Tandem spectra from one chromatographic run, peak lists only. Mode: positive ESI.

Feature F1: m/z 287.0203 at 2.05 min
peakList = [(156.0128,100),(287.0225,34),(108.0448,29),(285.1347,26),(285.0238,24),(92.0500,19),(157.0168,19),(203.0093,6),(187.1394,5),(193.9618,5),(181.0998,4),(158.0112,4),(253.2151,4),(130.0162,4),(197.0389,4),(135.0739,4),(233.0561,4),(122.0262,4),(185.0302,4),(185.1096,4),(200.0670,4),(93.0536,3),(184.0769,3),(237.0654,3),(243.0182,3),(268.0116,3),(175.0324,3),(155.9667,3)]

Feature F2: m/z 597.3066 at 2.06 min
peakList = [(221.1310,100),(249.1273,44),(597.3067,42),(120.0790,32),(331.1632,31),(535.7831,26),(129.1031,23),(535.2783,22),(199.1057,13),(535.5329,12),(594.3085,12),(417.1874,11),(216.1025,11),(595.6493,11),(158.0986,10),(589.4506,9),(249.1007,9),(226.1643,9),(250.1280,9),(141.1016,9),(159.1132,9),(277.1210,9),(426.1971,9),(251.1272,9),(260.1335,9),(551.5528,9),(132.1013,8),(433.2055,8)]

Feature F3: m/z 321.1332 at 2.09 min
peakList = [(321.1316,100),(286.0654,13),(277.1224,10),(172.0241,9),(302.1077,8),(308.2060,8),(173.0903,7),(304.9208,7),(297.0092,7),(169.1230,7),(280.1024,7),(196.1438,7),(246.9774,6),(276.0690,6),(183.0314,6),(192.9181,6),(259.0903,6),(120.0807,6),(130.0543,5),(129.1031,5),(224.9346,4),(244.9253,4),(319.1924,4),(230.2255,4)]

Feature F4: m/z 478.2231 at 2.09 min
peakList = [(478.2254,100),(349.1794,63),(162.0246,60),(153.1275,47),(145.0593,32),(229.1274,22),(177.0347,17),(306.0847,16),(333.1306,16),(228.1429,15),(169.1235,15),(332.1536,14),(331.1691,14),(179.0529,13),(404.1082,13),(99.0876,12),(228.9528,12),(231.0412,12),(236.0734,12),(381.2480,12),(403.1177,11),(246.1586,11),(476.0370,11),(97.0273,11),(113.0112,11),(115.9592,10),(475.7298,10),(130.0498,10)]

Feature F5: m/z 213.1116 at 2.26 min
peakList = [(213.1098,100),(190.9722,12),(84.9595,10),(135.0133,10),(167.9988,9),(194.0408,9),(125.9891,9),(145.0185,9),(143.9986,8),(195.1316,8)]

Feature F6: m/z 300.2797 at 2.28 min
peakList = [(300.2795,100),(263.7389,8),(140.1451,7),(277.1029,6),(143.0602,5),(85.0626,5),(235.1638,4),(252.1725,4),(220.1084,4),(231.2140,4),(235.9657,4),(175.0385,4),(200.9865,3),(287.0822,3),(111.1194,3),(141.9194,3),(218.0019,3),(116.0197,3),(141.0572,3),(238.8731,3),(268.0425,3),(279.0021,3),(138.1372,3),(214.1260,3),(264.7375,3),(292.2681,3),(97.0552,3),(141.1460,3)]

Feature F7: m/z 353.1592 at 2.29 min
peakList = [(353.1565,100),(256.1259,13),(136.0769,10),(109.1023,10),(142.0533,10),(184.1541,10),(130.0524,10),(241.9716,9),(304.0235,8),(198.9688,7),(176.9911,7),(234.1114,7),(88.0364,7),(217.0315,6),(328.0361,6),(334.9994,6),(115.0230,5),(166.9423,5),(336.1637,5),(351.2176,5),(178.9594,5),(270.0472,5)]

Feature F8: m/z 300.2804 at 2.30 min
peakList = [(140.1441,100),(209.1503,100),(199.0963,82),(149.0156,71),(234.9481,69),(239.8362,61),(226.0634,57),(263.7344,57),(193.1097,55),(234.0081,53),(242.1563,53),(247.0863,53),(263.7141,53),(174.9757,51),(283.0593,49),(99.0814,47),(211.1592,47),(279.0793,47),(246.0696,45),(231.1004,43),(171.1309,41),(177.0640,39),(165.0882,37),(219.0261,37),(255.9962,37),(259.1653,37),(213.1389,35),(218.9269,35)]

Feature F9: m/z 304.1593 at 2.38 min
peakList = [(304.1582,100),(151.0571,40),(246.1122,31),(232.0389,25),(258.1511,23),(277.1011,18),(128.0503,17),(233.0367,15),(218.0799,14),(105.0724,14),(169.0744,14),(183.0151,14),(196.0347,13),(212.1119,13),(212.1706,12),(149.0155,12),(159.9846,12),(193.0359,12),(234.0801,12),(179.1053,11),(240.1039,11),(256.9780,11),(266.2514,11),(302.1305,11),(85.0097,11),(200.1606,11),(247.0897,11),(196.9736,10)]

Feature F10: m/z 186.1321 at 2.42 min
peakList = [(163.1158,100),(181.1237,31),(164.1176,20),(145.1049,19),(186.1286,17),(163.9385,16),(181.0923,10),(113.9644,10),(146.0549,9),(162.9984,9),(169.0860,8),(181.0158,8),(117.0799,7),(127.0946,7),(167.1187,7),(157.1015,7),(164.9854,7),(159.9722,7),(131.0143,6),(162.1063,6),(90.9685,6),(107.0562,6),(163.0265,6),(131.9749,5)]

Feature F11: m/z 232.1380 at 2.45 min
peakList = [(215.1150,100),(128.1432,89),(191.2132,79),(116.0574,75),(171.9949,62),(84.0040,61),(226.0325,59),(192.9022,57),(86.9887,54),(216.1082,48),(76.0226,46),(188.1291,45),(168.1487,43),(213.1201,39),(216.0985,37),(197.1511,36),(228.9656,32),(88.0405,30)]

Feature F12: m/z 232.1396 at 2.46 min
peakList = [(232.1381,100),(215.1110,35),(110.1046,13),(89.9432,12),(216.0464,12),(201.0596,11),(187.1174,11),(164.1112,10),(211.0128,9),(168.1465,9),(128.1432,8),(186.1242,8),(183.0141,8),(207.0371,8),(134.0326,7),(157.1232,7),(175.0422,7),(105.0698,6),(160.0539,6),(226.9599,6),(153.0298,6),(117.9587,4)]

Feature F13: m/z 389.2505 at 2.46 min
peakList = [(389.2517,100),(330.0248,12),(360.0209,10),(275.0859,9),(144.0502,8),(119.0879,7),(296.1538,7),(227.1144,7),(350.6792,6),(387.1531,6),(177.0865,6),(287.0189,6),(387.2286,6),(251.0928,6),(271.1224,6),(387.1992,6),(136.9249,5),(147.0661,5),(313.9440,5),(348.0930,5),(387.0255,5),(148.9959,4),(197.1125,4),(385.9571,4),(387.3136,4),(119.0689,4),(137.0967,4),(213.0823,4)]

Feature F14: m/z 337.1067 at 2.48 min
peakList = [(329.0507,100),(151.1042,97),(221.0673,92),(165.0068,83),(131.0906,81),(131.0010,78),(243.0170,75),(164.9591,72),(161.1015,69),(184.9915,67),(321.1725,67),(169.9894,64),(187.1147,64),(265.9388,64),(285.0872,64),(264.1924,61),(138.1282,58),(119.0863,56),(183.9846,56),(190.9982,56),(215.1044,56),(262.1326,56),(281.2113,56),(146.1000,53),(290.8827,50),(335.2263,44),(123.0806,33),(207.0140,31)]

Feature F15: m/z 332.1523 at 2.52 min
peakList = [(332.1541,100),(160.0040,38),(149.0613,25),(220.0243,22),(160.0598,9),(210.1296,8),(222.0259,7),(97.0675,7),(137.0943,7),(253.0182,6),(202.0094,6),(270.1164,6),(228.0856,6),(130.9745,5),(161.0759,5),(313.0798,5),(95.0874,5),(193.1605,5),(244.0764,5),(220.0582,4),(105.0305,4),(132.0083,4),(230.9275,4),(253.2069,4),(281.0598,4),(307.1740,4),(276.9803,4),(148.9926,4)]

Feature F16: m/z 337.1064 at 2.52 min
peakList = [(337.1053,100),(268.9773,12),(320.2863,12),(185.1323,11),(145.1070,10),(266.0122,10),(118.9983,10),(95.0870,9),(307.1658,8),(149.0131,8),(157.0992,8),(175.9683,8),(230.1813,8),(249.0003,8),(256.0154,7),(232.1605,7),(253.0775,7),(303.9270,7),(151.1474,7),(177.1035,7),(272.9865,6),(255.1455,6),(276.0671,6),(303.1081,6),(209.1320,6),(162.0015,5),(242.9935,5),(261.0388,5)]

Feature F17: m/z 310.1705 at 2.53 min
peakList = [(198.0456,100),(310.1724,86),(138.0232,84),(199.0441,8),(139.0257,8),(200.0474,7),(120.0117,4),(100.1125,4),(239.0498,4),(197.9946,3),(179.0058,3),(137.9934,3),(294.1719,3),(302.9483,3),(301.1108,3),(260.9932,3),(126.0290,2),(180.0277,2),(115.9656,2),(242.0216,2),(289.9994,2),(135.0986,2),(227.1132,2),(237.0344,2),(253.1803,2),(135.0040,2),(152.1360,2),(272.0153,2)]

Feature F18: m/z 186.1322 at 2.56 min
peakList = [(163.1162,100),(186.1321,46),(181.1270,27),(127.0941,15),(75.0266,13),(182.1268,9),(163.9363,8),(164.0612,8),(165.9868,8),(145.1085,7),(143.9959,7),(164.1176,7),(156.0843,7),(107.0520,7),(128.9512,7),(179.9538,7),(179.9779,7),(127.9773,6),(81.0682,6),(157.1286,6),(131.0025,5),(132.0064,5),(136.9775,5),(133.0948,5),(135.0095,5),(161.0674,5),(163.0050,5),(131.0802,5)]

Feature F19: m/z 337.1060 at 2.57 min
peakList = [(337.1036,100),(290.2543,12),(318.1551,11),(248.2119,11),(276.2312,10),(161.1182,10),(316.0028,9),(193.0980,9),(205.1263,8),(258.0852,8),(321.2572,8),(122.0676,8),(159.1174,8),(307.3836,8),(230.9316,8),(298.0684,8),(170.1333,7),(291.2669,7),(292.2664,7),(215.1815,7),(241.1253,7),(298.1884,7),(313.0058,7),(247.0478,6),(335.2185,6),(294.3205,6),(179.0237,6),(317.2150,4)]

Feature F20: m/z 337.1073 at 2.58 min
peakList = [(337.1106,100),(188.0758,12),(180.9680,11),(265.1163,10),(183.0980,10),(259.0099,9),(117.0372,9),(146.0232,9),(175.0722,9),(261.0683,8),(290.2692,8),(189.0073,8),(282.0249,8),(309.1108,8),(272.9160,8),(297.2339,8),(269.1184,7),(89.0602,7),(96.0656,7),(209.0244,7),(279.2238,7),(317.0697,7),(192.8890,6),(285.9214,6),(312.9963,6),(200.1404,6),(214.9904,6),(307.9504,6)]

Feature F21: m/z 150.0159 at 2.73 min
peakList = [(132.1050,100),(147.0052,77),(105.0341,73),(131.9296,73),(132.0048,73),(128.0198,70),(132.0849,43)]

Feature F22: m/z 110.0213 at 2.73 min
peakList = [(96.0095,100),(87.0060,66),(99.0122,40),(105.0117,36),(108.0182,31),(99.9112,21)]

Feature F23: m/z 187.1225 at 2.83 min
peakList = [(187.1230,100),(165.0726,34),(181.9912,22),(131.9757,17),(163.1141,17),(183.0222,17),(165.0023,15),(184.0235,13),(175.0563,13),(101.0619,11),(141.9583,9),(168.0732,9),(155.1032,8),(169.0871,8),(158.0892,7),(159.1057,7),(163.9691,7),(156.1065,6),(160.1075,6),(113.9624,5),(173.1133,5)]

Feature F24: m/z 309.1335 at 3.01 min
peakList = [(309.1340,100),(264.9842,8),(183.0634,7),(118.0898,7),(215.0255,7),(255.0416,6),(193.0055,6),(286.0249,6),(305.0265,6),(171.0560,6),(193.0463,6),(205.1435,6),(277.9226,5),(126.0226,5),(130.0502,5),(165.1598,5),(215.0889,5),(175.0396,5),(272.1575,5),(153.0901,5),(285.0410,5),(235.0653,5),(304.9913,5),(198.0369,4),(115.0415,4),(239.0542,4),(252.1903,4),(187.1443,4)]

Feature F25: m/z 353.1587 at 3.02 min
peakList = [(353.1573,100),(233.1611,20),(233.0199,16),(143.9931,15),(195.0025,14),(139.0412,14),(254.1260,14),(161.1358,14),(188.0416,13),(231.0617,13),(335.7695,13),(104.0908,12),(116.9316,12),(193.0021,12),(198.0593,12),(248.9353,12),(84.0468,12),(292.2393,12),(351.1258,11),(104.1074,11),(327.9712,11),(245.0353,10),(245.0969,10),(342.8611,10),(343.7023,10),(187.0339,10),(280.2263,10),(351.2217,10)]

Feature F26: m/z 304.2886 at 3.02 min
peakList = [(304.2868,100),(113.0610,54),(122.0817,27),(286.9840,20),(181.1046,17),(265.1956,17),(282.0170,17),(95.0831,17),(263.9898,17),(286.2036,16),(123.0511,15),(258.0450,15),(245.0821,14),(115.0364,13),(114.0600,12),(120.0597,12),(200.9729,12),(187.1221,12),(192.0785,12),(136.9249,11),(249.1013,11),(138.0970,11),(234.9017,11),(266.9758,11),(174.0432,10),(180.0641,10),(207.1355,10),(256.2671,10)]

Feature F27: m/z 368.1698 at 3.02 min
peakList = [(368.1688,100),(279.1192,24),(248.1544,17),(123.0306,15),(317.2101,14),(245.1342,13),(117.0713,12),(219.1711,11),(256.1230,10),(182.9592,9),(110.9781,9),(84.9986,9),(319.7051,8),(143.0852,8),(285.1186,8),(192.0237,8),(353.1663,8),(88.0225,7),(105.0013,7),(122.0292,7),(76.0216,7),(191.0957,7),(207.1441,7),(280.1281,7),(96.0440,6),(172.9920,6),(115.0531,6),(284.9891,6)]

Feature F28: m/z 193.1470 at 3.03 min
peakList = [(83.0747,100),(138.1284,36),(82.0651,35),(84.0783,22),(166.0896,18),(101.0814,18),(139.1290,17),(83.1091,16),(121.1062,14),(133.0901,11),(135.0479,11),(170.0685,11),(157.0762,11),(170.9649,11),(120.0520,10),(150.9206,10),(129.0625,9),(165.0704,9),(100.0781,8),(135.1137,8),(153.0181,8),(165.0120,7),(186.9566,7),(163.0709,7),(132.0350,6),(134.9703,6)]

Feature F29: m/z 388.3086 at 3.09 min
peakList = [(388.3112,100),(85.0299,26),(366.8816,17),(209.0481,15),(80.9524,15),(363.1561,14),(368.2746,13),(215.9754,12),(370.3306,12),(176.1506,12),(160.8658,11),(249.0717,11),(143.0611,11),(172.1339,11),(368.2169,10),(108.0474,9),(305.1362,9),(209.1161,9),(303.1513,9),(278.9907,9),(331.2168,9),(129.1048,8),(229.0829,8),(285.0001,8),(191.1846,8),(217.0476,8),(269.1819,8),(149.0185,6)]

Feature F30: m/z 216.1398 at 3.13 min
peakList = [(216.1403,100),(188.1044,5),(77.0388,4),(157.0686,4),(212.0782,4),(203.0974,4),(181.0092,4),(185.0817,4),(193.0017,4),(159.1094,4),(160.1086,4),(188.1488,4),(105.0552,3),(213.0065,3),(132.0816,3),(187.0970,3),(123.0778,3),(144.0849,3),(171.1069,3),(146.0972,3),(211.0108,3),(105.0305,3),(161.0827,3),(131.0013,2),(148.9063,2),(187.1348,2),(175.1105,2),(200.0263,2)]

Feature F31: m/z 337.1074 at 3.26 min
peakList = [(337.1046,100),(335.2216,15),(335.1745,14),(229.0086,13),(136.9299,11),(330.8673,9),(236.1129,9),(258.2968,9),(93.0684,8),(190.9639,8),(262.0916,8),(240.1954,8),(110.9153,8),(216.1225,8),(151.1127,8),(279.9991,8),(137.0925,7),(126.0231,7),(221.0721,7),(237.0093,7),(279.0250,7),(217.0663,7),(102.0526,6),(263.1698,6),(332.9705,6),(157.0094,6),(215.1793,6),(308.9073,6)]

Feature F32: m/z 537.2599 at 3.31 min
peakList = [(123.0557,100),(119.0867,98),(415.2152,67),(135.0804,38),(281.1376,16),(416.2153,16),(120.0911,8),(124.0580,5),(133.0677,5),(417.2203,5),(437.2182,4),(415.1140,3),(418.9721,3),(184.0763,3),(295.1169,3),(121.0897,3),(91.0558,3),(124.0934,2),(213.1012,2),(337.1841,2),(407.1731,2),(125.0551,2),(161.0963,2),(257.1547,2),(282.1508,2),(434.6933,2),(498.5161,2),(119.0237,2)]

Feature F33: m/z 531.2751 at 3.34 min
peakList = [(119.0864,100),(531.2739,30),(263.1302,13),(133.0660,12),(120.0898,11),(397.2052,7),(118.0860,5),(411.1827,5),(135.0820,5),(307.1206,3),(235.1480,2),(199.1153,2),(111.0442,2),(264.1314,2),(116.0705,2),(398.2089,2),(91.0537,1),(243.1008,1),(85.0291,1),(177.0921,1),(237.1656,1),(133.1034,1),(134.0689,1),(261.1175,1),(81.0351,1),(129.0574,1),(217.1245,1),(437.1973,1)]

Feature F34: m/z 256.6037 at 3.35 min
peakList = [(135.0817,100),(225.0222,29),(107.0863,22),(251.0361,21),(244.0760,20),(199.0694,16),(169.0513,16),(245.0972,15),(150.0469,10),(209.0232,10),(243.0284,10),(136.0850,9),(165.0459,9),(219.0021,9),(253.0935,8),(166.1298,8),(158.0316,8),(245.0603,7),(249.0237,7),(152.9708,7),(236.0946,7),(177.7832,7),(121.1005,7),(156.0454,7),(159.0047,6),(200.9845,6),(119.0842,6),(134.0682,6)]

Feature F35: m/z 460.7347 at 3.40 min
peakList = [(460.7372,100),(119.0850,30),(135.0828,17),(415.2159,17),(161.0983,11),(422.2044,10),(326.7508,8),(337.1085,8),(228.9783,8),(279.1361,7),(368.1324,7),(409.0241,7),(136.0874,7),(242.0520,7),(328.0858,7),(393.7053,7),(254.1001,7),(248.1458,6),(261.0264,6),(343.2160,6),(162.9475,6),(363.2372,6),(136.0659,6),(384.9940,6),(134.1104,6),(269.0508,5),(103.0563,5),(156.8654,5)]

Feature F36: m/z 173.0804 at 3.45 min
peakList = [(173.0814,100),(150.0152,30),(93.0204,18),(130.9602,17),(161.0683,16),(137.9544,14),(153.9604,10),(149.9372,9),(131.9255,9),(118.0252,7),(151.9374,7),(122.0168,5)]

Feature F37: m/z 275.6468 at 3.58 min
peakList = [(104.1076,100),(240.0976,94),(237.2197,66),(155.0038,58),(200.9932,53),(256.0032,53),(160.0022,52),(266.8035,52),(207.0205,50),(263.9565,45),(135.0834,44),(146.9966,44),(245.0406,44),(241.0762,42),(172.1068,40),(183.0321,40),(259.2050,40),(211.9855,39),(173.0125,37),(251.0502,37),(136.0631,34),(199.1060,32),(219.1744,32),(162.9240,31),(214.9358,29),(229.2622,29),(112.9874,24),(228.8035,23)]

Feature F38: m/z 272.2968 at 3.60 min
peakList = [(272.2985,100),(135.0802,13),(236.0905,13),(184.9875,13),(264.9747,12),(226.1216,12),(136.0855,11),(158.9938,11),(79.0574,11),(247.0903,11),(149.0982,11),(134.9995,9),(169.0540,9),(262.9917,9),(231.1549,9),(170.9663,9),(204.1648,9),(252.9536,9),(257.1863,9),(136.9271,8),(174.9917,8),(178.9163,8),(251.0539,8),(254.1388,8),(247.0288,7),(232.0140,6)]

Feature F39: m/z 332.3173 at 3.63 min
peakList = [(332.3128,100),(149.0610,17),(330.3024,11),(123.1239,8),(273.2021,8),(118.0541,8),(266.8211,7),(312.1299,7),(181.0427,7),(122.0813,7),(134.1042,7),(156.0952,7),(295.2253,7),(83.0211,6),(294.2548,6),(161.1476,6),(273.0040,6),(313.1753,6),(118.0899,6),(163.1456,6),(139.1111,6),(238.9666,6),(269.2112,6),(234.2333,5),(317.0081,5),(190.9856,5),(277.1232,5),(162.9297,5)]

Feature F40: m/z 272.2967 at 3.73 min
peakList = [(272.2977,100),(172.9546,13),(254.2832,6),(105.8932,6),(119.0027,5),(168.0006,5),(212.0014,4),(187.0502,4),(152.9746,4),(86.0917,3),(135.0015,3),(169.1036,3),(270.1843,3),(203.0936,2)]

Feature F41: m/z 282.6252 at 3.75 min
peakList = [(190.9651,100),(172.9512,97),(228.9795,59),(154.9447,56),(136.9328,42),(213.9954,39),(161.0222,33),(183.1084,30),(253.2537,29),(154.9815,28),(227.0633,26),(259.1201,26),(136.9091,23),(276.1116,23),(136.1174,21),(85.1043,20),(256.1793,20),(238.9647,19),(242.2853,19),(230.9977,18),(213.1664,17),(216.0627,17),(193.1583,16),(196.0764,16),(249.0861,15),(155.0301,14),(245.2289,13)]

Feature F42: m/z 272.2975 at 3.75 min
peakList = [(272.2978,100),(172.9555,23),(254.2867,14),(228.9775,7),(154.9404,7),(199.0237,6),(211.0620,6),(211.1038,5),(143.0857,4),(231.8443,4),(185.9485,4),(192.9612,4),(270.1597,4),(196.1103,4),(202.0856,4),(255.1013,4),(136.9336,3),(268.1305,3),(269.0106,3),(198.1304,3),(237.0835,3),(143.1070,3)]

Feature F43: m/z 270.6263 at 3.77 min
peakList = [(210.9713,100),(154.9439,92),(228.9808,67),(196.9600,64),(136.9329,62),(246.9891,62),(97.0689,57),(190.9661,47),(254.9953,43),(185.0482,39),(206.0749,38),(241.1435,38),(172.1144,37),(146.9523,36),(207.0445,34),(118.9270,33),(154.9266,33),(181.0036,33),(117.0564,32),(155.1108,32),(197.0884,32),(211.1630,32),(223.2097,28),(254.1653,26),(121.0684,24),(222.0538,24),(226.1273,24),(245.9720,24)]

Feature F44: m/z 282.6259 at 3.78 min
peakList = [(118.9207,100),(136.9290,93),(267.0891,86),(98.9782,69),(154.9422,63),(210.9693,63),(228.9799,59),(186.0777,41),(83.0721,40),(129.0557,36),(211.0670,33),(223.2106,33),(230.9617,33),(243.0027,33),(163.0033,32),(190.9540,32),(263.9973,30),(90.9787,29),(160.9772,29),(266.0811,29),(166.9819,27),(201.0460,27),(249.0791,27),(136.0684,26),(182.0909,25),(164.0393,23),(263.2391,23),(264.1271,23)]

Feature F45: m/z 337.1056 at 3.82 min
peakList = [(337.1085,100),(292.1453,33),(184.0811,25),(293.9865,19),(294.1488,18),(292.1180,16),(240.1004,16),(101.0571,15),(139.0338,15),(310.8956,14),(262.9949,14),(288.1341,14),(235.9861,13),(151.0156,13),(167.0229,13),(209.9433,13),(246.9866,13),(293.2676,13),(297.0106,13),(86.0962,12),(213.0376,12),(276.8887,12),(331.9910,12),(260.0625,11),(154.9406,11),(135.0767,11),(240.0181,11),(289.1078,11)]

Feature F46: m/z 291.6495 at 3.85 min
peakList = [(139.0340,100),(227.0718,100),(162.9500,90),(88.0378,82),(136.9330,78),(262.9963,76),(236.0359,68),(83.0878,60),(154.9191,60),(180.9612,58),(131.0049,52),(208.0080,52),(251.1708,48),(119.0854,46),(167.0309,46),(184.0786,46),(190.0546,44),(146.9940,42),(208.9746,42),(216.9783,42),(81.0688,40),(155.1357,40),(182.1253,40),(190.1461,40),(240.0922,38),(275.9412,38),(228.9821,36)]

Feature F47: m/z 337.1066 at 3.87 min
peakList = [(337.1033,100),(149.1313,14),(335.2338,10),(127.0237,9),(303.0619,9),(315.2143,9),(123.0830,8),(196.1323,8),(233.0087,8),(254.9991,8),(289.2101,8),(127.0515,8),(335.2051,8),(188.9187,7),(169.0187,7),(259.9995,7),(131.0037,7),(241.0931,7),(262.0720,7),(126.0202,6),(162.9765,6),(228.9155,6),(323.1313,5),(259.1047,5),(251.0605,5),(133.0809,4)]

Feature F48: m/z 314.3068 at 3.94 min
peakList = [(296.2978,100),(314.3091,87),(184.0764,34),(298.3111,20),(240.0982,16),(125.0025,11),(297.3127,10),(162.9516,8),(265.9977,7),(193.1490,7),(240.0684,6),(171.2093,6),(189.1250,6),(242.7832,6),(210.9686,6),(249.0822,6),(181.0043,5),(112.9928,5),(170.9180,5),(276.2097,5),(281.0512,5),(297.1703,5),(158.9376,5),(188.9342,5),(304.0852,5)]

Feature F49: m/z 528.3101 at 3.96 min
peakList = [(528.3091,100),(385.2837,26),(510.2972,26),(388.2859,25),(387.2859,23),(313.3038,20),(526.3071,19),(220.1553,18),(467.2195,18),(197.1525,17),(509.0059,17),(381.0586,17),(151.1508,16),(424.0019,15),(483.6875,15),(98.0642,15),(105.0707,14),(508.0581,14),(296.8425,14),(340.2882,14),(313.2571,13),(341.6958,13),(491.5074,13),(136.0653,12),(354.2890,12),(173.1604,11),(216.0594,11),(411.1100,11)]

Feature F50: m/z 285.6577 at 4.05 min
peakList = [(184.0753,100),(268.1492,55),(130.9784,37),(268.2679,37),(167.0473,35),(85.1040,33),(277.1596,33),(282.8337,28),(229.1556,26),(184.1134,25),(232.1750,25),(246.9890,24),(150.0300,23),(104.1055,22),(158.0386,22),(198.9630,22),(226.0156,22),(240.9409,22),(180.9488,21),(86.0814,20),(149.0116,20),(154.9413,20),(206.0818,20),(276.0402,20),(85.8686,19),(113.0584,19),(194.0987,19),(243.2352,19)]

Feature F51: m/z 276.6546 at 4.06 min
peakList = [(228.9777,100),(172.9537,88),(274.0012,86),(184.0722,80),(267.8497,70),(256.9741,68),(268.1924,68),(95.0537,60),(162.9480,58),(121.1007,50),(131.0069,50),(251.9967,46),(158.9778,44),(240.0986,42),(117.0690,38),(244.9512,38),(136.9283,36),(165.0354,36),(180.9550,36),(251.9749,36),(216.9812,28),(255.1540,28),(256.0045,28)]

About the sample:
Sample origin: Mus musculus
Acquired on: Bruker impact HD (Q-TOF)
Preparation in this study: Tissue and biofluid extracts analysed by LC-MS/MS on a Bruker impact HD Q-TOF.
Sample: time: embryonic day 17.5; treatment: saline (vehicle control); material: fetal brain
Data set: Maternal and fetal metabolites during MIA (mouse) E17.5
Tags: Microbiome, pregnancy, fetomaternal
